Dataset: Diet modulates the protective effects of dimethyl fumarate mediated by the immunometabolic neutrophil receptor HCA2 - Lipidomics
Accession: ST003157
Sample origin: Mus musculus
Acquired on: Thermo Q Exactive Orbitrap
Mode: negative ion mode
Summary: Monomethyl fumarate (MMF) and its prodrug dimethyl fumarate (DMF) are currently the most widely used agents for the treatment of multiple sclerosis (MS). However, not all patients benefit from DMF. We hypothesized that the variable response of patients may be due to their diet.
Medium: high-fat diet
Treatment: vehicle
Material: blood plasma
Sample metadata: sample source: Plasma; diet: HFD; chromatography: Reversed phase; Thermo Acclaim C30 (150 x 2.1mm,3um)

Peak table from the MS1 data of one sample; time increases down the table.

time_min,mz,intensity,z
12.43,1983.1739,5.7e4,1
12.43,888.6343,5.4e4,-
12.47,780.5572,3.5e5,1
12.47,1684.8552,2.0e5,1
12.47,872.5976,1.7e5,1
12.47,378.1542,1.2e5,-
12.47,1819.2142,9.5e4,-
12.47,964.6289,9.3e4,-
12.47,1746.2221,8.7e4,-
12.47,1534.8043,8.4e4,-
12.47,1091.4878,8.3e4,-
12.47,1028.5548,7.9e4,-
12.47,932.9147,7.6e4,-
12.47,1100.6063,7.6e4,-
12.47,1284.2411,7.0e4,-
12.47,1856.2204,6.6e4,-
12.47,876.4937,6.6e4,-
12.47,1032.6184,6.1e4,-
12.47,1753.8434,4.9e4,-
12.54,1086.5885,5.1e5,1
12.54,1154.5762,2.9e5,1
12.54,1464.8982,2.9e5,1
12.54,702.5463,2.7e5,1
12.54,1222.5632,1.7e5,1
12.54,1076.5627,6.7e4,-
12.58,810.6049,4.6e5,1
12.58,725.5604,2.4e5,-
12.63,897.6356,7.2e5,1
12.63,769.6247,7.0e5,1
12.63,892.6463,6.9e5,1
12.63,965.6225,3.1e5,1
12.63,1033.6104,1.7e5,-
12.63,1468.8849,1.7e5,-
12.67,878.6045,5.8e5,1
12.67,1523.3652,5.7e5,-
12.67,1277.8119,3.3e5,1
12.67,1658.8401,3.1e5,1
12.67,1496.8846,2.8e5,1
12.67,1536.8792,2.3e5,1
12.67,714.5107,2.3e5,1
12.67,906.6243,2.2e5,1
12.67,1373.8526,1.9e5,1
12.67,311.1692,9.9e4,-
12.67,2292.4890,9.3e4,1
12.67,315.0421,9.3e4,-
12.67,311.2023,6.6e4,-
12.72,2217.4637,6.7e5,-
12.72,871.6189,5.9e5,1
12.72,1010.5558,5.1e5,1
12.72,778.5778,4.6e5,1
12.72,1078.5453,2.9e5,-
12.72,1455.0672,2.3e5,-
12.72,1568.1874,2.0e5,1
12.72,939.6044,2.0e5,-
12.72,1904.1632,1.7e5,-
12.72,1146.5336,1.5e5,-
12.72,1850.1850,9.2e4,-
12.72,1951.1591,8.5e4,-
12.72,1214.5246,8.4e4,-
12.78,864.6123,5.7e5,1
12.78,1438.8816,3.9e5,1
12.78,756.5927,2.8e5,1
12.78,2310.4604,2.0e5,1
12.78,820.6142,2.0e5,-
12.78,884.5961,1.9e5,-
12.78,760.5867,1.3e5,-
12.78,2378.4450,1.0e5,-
12.78,1565.2253,9.6e4,-
12.78,1727.2148,9.4e4,1
12.84,794.5332,7.1e5,1
12.84,1662.1861,6.0e5,1
12.84,361.1637,5.2e5,1
12.84,2242.4776,4.6e5,1
12.84,1514.1532,3.8e5,-
12.84,1730.1729,3.5e5,1
12.84,888.5341,3.1e5,-
12.84,1143.7449,2.4e5,2
12.84,756.5563,2.4e5,-
12.84,1591.2408,1.9e5,1
12.84,1799.1654,1.9e5,-
12.84,1659.2244,1.2e5,1
12.89,1540.1676,6.4e5,1
12.89,2408.8166,5.1e5,1
12.89,849.5952,4.0e5,1
12.89,1608.1537,3.2e5,1
12.89,2475.7984,2.9e5,1
12.89,1486.9014,2.8e5,1
12.89,1617.2561,2.1e5,1
12.89,1605.2289,1.8e5,-
12.89,773.5338,1.7e5,-
12.89,1611.1831,1.4e5,-
12.89,1678.1626,1.4e5,1
12.89,917.5874,1.3e5,1
12.89,1685.2403,1.2e5,-
12.89,840.5736,1.2e5,-
12.89,944.6213,1.0e5,1
12.89,1705.1917,9.8e4,1
12.89,1030.5541,8.7e4,1
12.89,963.5677,8.7e4,-
12.89,1814.1423,7.8e4,1
12.89,984.5619,5.9e4,-
12.95,1824.1757,6.3e5,1
12.95,822.5812,6.1e5,1
12.95,876.6347,5.7e5,1
12.95,1666.3248,5.5e5,1
12.95,914.6134,4.2e5,1
12.95,869.6771,3.8e5,1
12.95,870.6224,3.5e5,-
12.95,2430.8654,3.3e5,1
12.95,2498.8508,3.0e5,1
12.95,978.5412,3.0e5,1
12.95,1251.7927,3.0e5,1
12.95,2612.7695,2.6e5,1
12.95,2635.8290,2.4e5,1
12.95,1046.5264,2.4e5,1
12.95,2566.8373,2.4e5,1
12.95,890.5691,2.2e5,1
12.95,2543.7855,2.1e5,1
12.95,937.6628,2.0e5,1
12.95,1237.8179,1.8e5,-
12.95,1001.5908,1.6e5,-
12.95,2703.8110,1.5e5,1
12.95,1746.1561,1.5e5,1
12.95,1633.2289,1.5e5,1
12.95,2748.7333,1.3e5,-
12.95,2679.7510,1.3e5,1
12.95,1701.2184,1.2e5,1
13.01,1847.2293,4.2e5,1
13.01,1892.1603,3.4e5,1
13.01,1915.2166,2.9e5,1
13.01,1734.3163,2.8e5,1
13.01,1770.2104,2.2e5,1
13.01,899.6885,1.9e5,1
13.01,1802.2985,1.5e5,1
13.01,913.6207,1.4e5,-
13.01,1838.1987,1.3e5,1
13.01,872.6492,1.2e5,-
13.01,2052.2002,8.7e4,-
13.01,1773.1817,8.4e4,-
13.01,1769.2097,7.6e4,-
13.07,1059.6234,7.3e5,1
13.07,572.4327,6.5e5,-
13.07,1960.1476,2.1e5,1
13.07,982.6002,2.1e5,1
13.07,1050.5871,2.0e5,1
13.07,1983.2046,1.8e5,1
13.07,1114.5122,1.7e5,1
13.07,981.6056,1.2e5,-
13.07,2028.1373,1.2e5,1
13.07,985.5736,1.1e5,1
13.07,1073.6364,1.1e5,-
13.07,1080.5995,1.0e5,-
13.07,1012.6109,9.1e4,-
13.07,1008.6259,8.3e4,-
13.07,1182.5016,8.2e4,-
13.07,662.5739,7.7e4,-
13.11,1172.5460,6.0e5,1
13.11,1127.6098,4.5e5,1
13.11,1240.5326,3.3e5,1
13.11,1195.6001,2.6e5,1
13.11,1308.5203,2.1e5,1
13.11,958.5576,2.1e5,1
13.11,1263.5856,1.8e5,-
13.11,1026.5439,1.7e5,1
13.11,1094.5290,1.4e5,1
13.11,1118.5755,1.4e5,1
13.11,976.6293,1.4e5,-
13.11,1186.5632,1.4e5,1
13.11,1376.5085,1.4e5,-
13.11,786.6022,1.2e5,-
13.11,1162.5155,1.1e5,-
13.11,1053.5594,1.1e5,1
13.11,1331.5741,9.2e4,-
13.11,1121.5462,8.7e4,-
13.11,1098.5413,8.5e4,-
13.11,1044.6180,8.5e4,-
13.11,1254.5543,8.4e4,1
13.11,1322.5412,6.3e4,-
13.11,1444.4988,5.5e4,-
13.17,780.6383,5.3e5,1
13.17,1211.8029,3.7e5,1
13.17,718.5413,2.4e5,-
13.17,1548.8784,2.3e5,1
13.17,709.5548,1.1e5,-
13.17,1783.2111,6.7e4,-
13.17,1919.1860,5.9e4,-
13.17,1076.6082,5.2e4,-
13.17,766.5401,3.9e4,-
13.22,860.5835,5.5e5,1
13.22,1165.7963,2.0e5,1
13.22,928.5713,9.2e4,-
13.22,1753.2288,8.6e4,1
13.22,1821.2165,7.7e4,1
13.22,1715.2263,6.9e4,-
13.22,1136.4881,5.7e4,-
13.28,796.5503,7.1e5,1
13.28,798.6047,4.7e5,1
13.28,912.5386,4.4e5,1
13.28,950.6141,4.4e5,1
13.28,980.5258,3.2e5,1
13.28,864.5373,3.2e5,1
13.28,790.6008,3.0e5,-
13.28,1018.6031,2.6e5,1
13.28,855.6027,2.3e5,1
13.28,932.5260,2.2e5,1
13.28,844.6565,1.9e5,-
13.28,928.6208,1.7e5,-
13.28,1000.5129,1.6e5,1
13.28,822.6095,1.5e5,1
13.28,934.6179,1.3e5,1
13.28,1116.5031,1.3e5,1
13.28,792.6003,1.0e5,-
13.28,1154.5783,1.0e5,1
13.28,911.6540,9.9e4,-
13.28,1002.6062,8.7e4,1
13.28,869.6135,8.3e4,-
13.28,873.6769,8.3e4,-
13.28,1068.5012,8.1e4,-
13.28,767.6100,8.0e4,-
13.28,887.6058,7.5e4,1
13.28,955.5923,7.1e4,-
13.28,1048.8059,6.7e4,-
13.28,1222.5635,6.2e4,1
13.28,748.5304,5.6e4,-
13.28,1889.2110,5.2e4,-
13.28,294.1798,3.6e4,-
13.34,1033.6102,5.6e5,1
13.34,1101.5977,4.0e5,1
13.34,1169.5859,2.4e5,1
13.34,1048.5138,2.0e5,1
13.34,1237.5721,1.5e5,1
13.34,1086.5898,1.4e5,1
13.34,819.6196,1.1e5,-
13.34,1305.5610,9.8e4,1
13.34,1184.4893,8.9e4,-
13.34,843.6660,8.6e4,-
13.34,1023.5795,8.2e4,1
13.34,771.5780,8.0e4,-
13.34,1047.6263,7.8e4,1
13.34,881.6809,7.6e4,-
13.34,1091.5678,6.8e4,-
13.34,767.4458,6.8e4,-
13.34,979.6428,6.2e4,-
13.34,966.5718,6.0e4,-
13.34,1159.5581,5.6e4,-
13.34,1252.4744,5.4e4,-
13.34,1070.5935,5.4e4,1
13.34,1290.5520,4.2e4,-
13.38,812.5467,5.1e5,1
13.38,880.5348,2.4e5,1
13.38,948.5222,1.9e5,1
13.38,1016.5095,1.3e5,-
13.38,1373.5475,7.7e4,-
13.38,1152.4846,5.9e4,-
13.38,739.5758,5.1e4,-
13.38,635.5070,4.7e4,-
13.38,1111.5541,4.7e4,-
13.38,786.6492,4.3e4,-
13.38,1441.5372,4.1e4,-
13.43,824.6216,1.5e5,1
13.43,934.6612,1.1e5,1
13.43,688.5923,9.4e4,-
13.43,1084.4960,7.1e4,1
13.43,642.5861,6.0e4,-
13.43,1538.8892,4.9e4,-
13.47,1468.8946,7.2e5,1
13.47,838.6008,5.6e5,1
13.47,1456.8944,4.6e5,1
13.47,1381.8631,2.1e5,1
13.47,722.5172,1.8e5,1
13.47,940.6846,1.2e5,1
13.47,1536.8817,1.2e5,-
13.47,906.5880,1.2e5,1
13.47,1100.8401,9.3e4,1
13.47,1524.8814,8.5e4,1
13.47,974.5762,7.5e4,1
13.47,1042.5639,5.2e4,1
13.47,1008.6739,4.2e4,-
13.47,1110.5501,4.2e4,-
13.51,842.6331,7.1e5,1
13.51,869.6517,5.5e5,1
13.51,920.6495,4.8e5,1
13.51,868.6480,3.7e5,-
13.51,896.6882,2.5e5,1
13.51,1494.9110,2.4e5,1
13.51,988.6369,1.3e5,1
13.51,1449.8506,1.2e5,1
13.51,790.5783,9.6e4,1
13.51,866.6764,6.3e4,-
13.51,936.6375,5.4e4,1
13.51,1562.8965,4.2e4,1
13.55,786.5704,1.7e5,1
13.55,525.4338,5.1e4,-
13.55,1004.6234,4.3e4,1
13.55,919.6672,3.4e4,-
13.58,529.4651,1.5e5,1
13.58,894.6658,1.4e5,1
13.58,612.5605,8.8e4,1
13.58,916.6510,6.7e4,1
13.58,566.5541,5.5e4,-
13.58,1034.5595,4.0e4,1
13.58,966.6987,3.9e4,-
13.60,764.5642,3.1e5,1
13.60,832.5522,6.2e4,-
13.60,848.5981,4.8e4,-
13.60,1538.5030,3.7e4,1
13.65,1130.5784,2.8e5,1
13.65,1266.5519,1.5e5,1
13.65,930.5892,1.0e5,1
13.65,1034.7406,9.3e4,1
13.65,1052.5609,4.9e4,-
13.65,1120.5475,4.9e4,-
13.65,916.5835,4.4e4,-
13.65,1188.5338,4.2e4,-
13.65,1144.5955,4.1e4,-
13.65,1140.5355,4.0e4,-
13.65,1079.5820,4.0e4,-
13.65,1280.5709,3.7e4,-
13.65,902.6552,3.6e4,-
13.65,1134.5535,3.5e4,-
13.65,1324.5087,3.5e4,-
13.68,926.6158,8.3e5,1
13.68,862.6011,6.0e5,1
13.68,609.5606,5.6e5,1
13.68,994.6037,5.1e5,1
13.68,1062.5915,3.8e5,1
13.68,563.5547,2.4e5,1
13.68,1198.5665,2.1e5,1
13.68,626.5511,1.7e5,1
13.68,599.5319,1.1e5,1
13.68,1334.5400,1.1e5,1
13.68,805.6487,7.9e4,-
13.68,1402.5273,7.6e4,1
13.68,998.5779,5.8e4,1
13.68,1470.5162,5.2e4,1
13.68,1066.5663,4.8e4,1
13.68,800.6168,4.5e4,-
13.68,1147.5678,4.5e4,-
13.68,1212.5837,4.3e4,1
13.68,653.5872,4.2e4,-
13.72,794.5754,1.2e5,1
13.72,896.6427,1.1e5,-
13.72,1051.5359,1.0e5,-
13.72,888.6284,4.9e4,1
13.72,1187.5120,4.4e4,-
13.77,875.6903,5.3e5,1
13.77,1355.8463,9.3e4,1
13.77,1011.6661,6.9e4,1
13.77,854.6329,6.8e4,-
13.77,815.6678,5.9e4,-
13.77,958.6209,5.7e4,1
13.77,1079.6507,3.8e4,-
13.79,890.6328,2.9e5,1
13.79,904.5729,2.7e5,1
13.79,1183.6027,1.4e5,1
13.79,972.5607,1.4e5,1
13.79,943.6773,1.1e5,1
13.79,1040.5489,1.0e5,1
13.79,1251.5893,9.5e4,1
13.79,1646.9798,9.1e4,1
13.79,1108.5371,6.3e4,-
13.79,1176.5234,4.2e4,-
13.79,1423.8329,3.9e4,-
13.84,783.6417,5.8e5,1
13.84,979.6398,4.4e5,1
13.84,1047.6279,3.2e5,1
13.84,754.5793,2.8e5,1
13.84,1469.3974,2.7e5,1
13.84,870.6732,2.5e5,1
13.84,816.6174,2.4e5,1
13.84,1115.6149,2.1e5,1
13.84,1503.8900,1.8e5,-
13.84,894.6284,1.8e5,1
13.84,1740.8461,1.5e5,1
13.84,925.6679,1.2e5,-
13.84,1074.8225,1.0e5,1
13.84,1510.9027,8.2e4,1
13.84,1387.8731,7.3e4,1
13.84,636.5968,6.5e4,-
13.84,1638.8665,6.4e4,2
13.84,762.5687,6.4e4,1
13.84,1319.5776,6.3e4,1
13.84,1522.8070,5.0e4,1
13.84,822.5694,4.4e4,-
13.84,1621.8550,4.1e4,-
13.84,682.6023,3.9e4,-
13.84,1388.5691,3.6e4,-
13.84,2283.5160,3.5e4,-
13.88,610.5812,4.4e5,1
13.88,857.6797,4.3e5,1
13.88,1672.8582,3.5e5,1
13.88,656.5871,2.9e5,1
13.88,1008.7248,2.7e5,1
13.88,956.6703,2.4e5,1
13.88,878.6530,2.1e5,1
13.88,1503.3897,2.0e5,1
13.88,1537.3841,1.9e5,1
13.88,962.7193,1.4e5,1
13.88,932.7094,1.3e5,-
13.88,1605.3705,1.3e5,1
